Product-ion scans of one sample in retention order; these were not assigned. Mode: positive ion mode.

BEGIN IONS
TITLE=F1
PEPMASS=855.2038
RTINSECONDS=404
855.2073 100
848.0057 1
785.5649 2
487.3372 1
486.3610 2
469.3382 2
465.2648 2
462.3249 2
446.3336 1
445.3178 2
444.3086 2
431.3181 1
429.3051 1
426.3058 2
374.2765 2
373.2811 3
373.1136 2
371.1030 3
359.0276 2
356.2766 1
356.0811 1
355.2681 6
355.0778 3
347.1627 1
338.2535 2
337.2547 4
319.2443 2
299.0708 2
274.0829 1
199.1532 1
195.1004 2
188.0695 2
175.1157 2
173.1339 2
157.0991 2
92.0569 1
END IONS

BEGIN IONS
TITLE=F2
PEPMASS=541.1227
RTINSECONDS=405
541.1228 100
539.3174 3
538.3116 5
538.0834 2
479.2971 4
465.1725 2
463.3512 2
411.2239 2
367.1562 2
328.9655 4
311.2984 4
303.0670 2
301.0943 3
301.0585 7
299.0618 8
285.3027 3
256.2667 5
255.1948 4
253.1005 2
226.0453 3
225.0414 2
200.0722 2
182.1096 2
173.0926 3
167.0586 8
166.0894 3
150.0589 2
150.0438 2
149.1309 2
149.0434 3
147.0077 2
138.1383 2
133.0325 3
131.0872 2
105.0656 2
91.0510 2
END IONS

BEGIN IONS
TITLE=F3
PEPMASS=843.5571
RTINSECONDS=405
507.2755 9
425.2202 4
391.2949 4
375.2834 6
374.2877 14
373.2755 77
356.2708 32
355.2645 100
338.2640 6
337.2550 16
309.2607 4
255.2138 5
209.1303 4
199.1493 5
195.1007 4
175.1489 5
161.1347 9
150.0601 4
149.1357 5
147.1156 5
123.1185 4
END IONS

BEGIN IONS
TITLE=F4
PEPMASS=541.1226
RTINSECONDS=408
541.1220 100
538.3158 2
533.5173 1
477.2810 1
391.1888 1
379.3104 1
379.2511 2
364.2549 1
361.0318 2
360.1320 1
346.9696 2
328.9625 1
321.2318 1
311.2972 3
302.0660 2
301.0588 4
286.9766 1
285.0471 1
283.2684 3
282.2781 1
282.0527 1
256.2627 4
255.2162 1
243.1747 2
242.8497 1
241.2034 2
228.2344 1
225.0612 1
163.1165 1
159.1216 2
149.0459 2
147.0687 2
123.0809 1
123.0430 2
121.0981 1
95.0840 2
END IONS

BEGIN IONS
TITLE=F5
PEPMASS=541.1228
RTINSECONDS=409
541.1206 100
539.3281 5
538.2989 2
537.2320 3
515.2696 2
503.3571 3
478.2871 2
476.3521 3
430.8405 2
380.2674 2
346.9733 4
325.1335 2
320.2366 2
319.2353 2
302.3134 2
302.0597 2
300.0705 2
299.0669 4
284.3070 3
283.2605 2
256.2669 6
251.0841 2
225.0745 4
213.1127 3
189.0935 2
184.8873 2
170.1260 2
168.0549 2
166.0885 2
151.0393 6
150.0513 2
149.0704 2
149.0464 3
145.1030 2
121.0628 3
85.0625 2
END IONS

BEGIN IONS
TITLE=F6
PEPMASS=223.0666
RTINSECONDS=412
221.1897 30
210.0105 34
209.0124 100
207.0400 67
192.0008 24
190.9976 21
183.0039 24
180.1134 24
170.9694 26
169.1028 24
169.0359 26
155.0212 25
137.9666 32
133.0128 24
132.9565 17
120.0008 17
END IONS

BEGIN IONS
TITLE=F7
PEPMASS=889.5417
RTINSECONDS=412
845.5375 13
844.5364 39
843.5339 100
578.3920 4
486.3533 5
373.2780 15
355.2679 9
239.0938 6
132.1003 9
END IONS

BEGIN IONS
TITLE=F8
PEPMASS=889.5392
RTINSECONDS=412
846.5451 6
845.5413 20
844.5374 56
843.5312 100
454.2574 4
435.2581 4
398.2540 4
373.2777 11
359.0361 6
355.2661 8
239.1810 4
161.1346 5
105.0686 4
END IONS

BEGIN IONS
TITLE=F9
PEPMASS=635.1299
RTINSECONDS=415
635.1301 100
633.4655 9
633.3228 10
633.1652 5
632.1761 4
631.6432 5
575.3102 6
563.3437 4
557.4767 5
489.3140 4
468.3597 5
435.1221 4
432.3501 6
412.2928 4
390.2747 5
373.2818 4
373.1995 5
356.2595 5
329.1600 5
319.2193 6
312.3094 5
248.1778 4
225.0396 4
219.1467 5
218.9207 5
211.0638 5
210.1220 6
191.1427 5
169.0889 4
167.0603 6
166.0645 4
161.1319 5
158.1188 4
157.0897 4
133.0963 5
102.1288 5
END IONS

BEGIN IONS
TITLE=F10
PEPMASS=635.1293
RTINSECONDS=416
635.1289 100
633.4261 21
633.2098 5
633.1573 9
633.0383 5
632.4680 7
632.1705 10
617.1426 6
615.4177 5
559.4373 5
529.3292 5
523.2601 5
510.8618 6
503.4233 5
435.2457 5
429.2899 5
419.0007 10
415.0359 6
393.1827 6
371.1363 5
322.2570 8
321.2440 5
311.1536 5
307.1880 8
301.0689 5
299.2821 7
277.1346 5
262.8649 6
246.1562 6
239.0926 5
203.1854 4
177.1165 7
167.0599 8
155.0731 6
134.0525 5
112.0118 4
END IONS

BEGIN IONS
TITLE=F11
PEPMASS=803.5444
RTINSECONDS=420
803.5422 100
801.3989 5
800.1520 5
768.2255 4
735.1017 3
613.3499 4
573.3349 3
486.3761 3
485.3266 5
478.8317 3
473.0863 3
463.3326 3
413.2654 25
410.1821 3
390.2426 5
374.2845 13
373.2749 17
356.2707 19
355.2659 26
337.2629 4
319.2383 7
279.2191 3
267.0929 4
257.7707 3
235.1420 4
216.1887 3
195.0992 4
192.1101 3
185.1362 3
183.1161 4
164.0889 3
159.1219 3
156.0839 3
153.0970 3
110.0749 4
97.0281 3
END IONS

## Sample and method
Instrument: maXis
This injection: run type: standard; material: synthetic conjugated bile acid mixture (bile acids CA, CDCA, DCA, HDCA, UDCA, muricholic acids with amino acids); method: maXis Q-ToF LC-MS/MS
Dataset: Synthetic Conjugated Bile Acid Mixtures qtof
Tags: bile acids, synthesis, standards
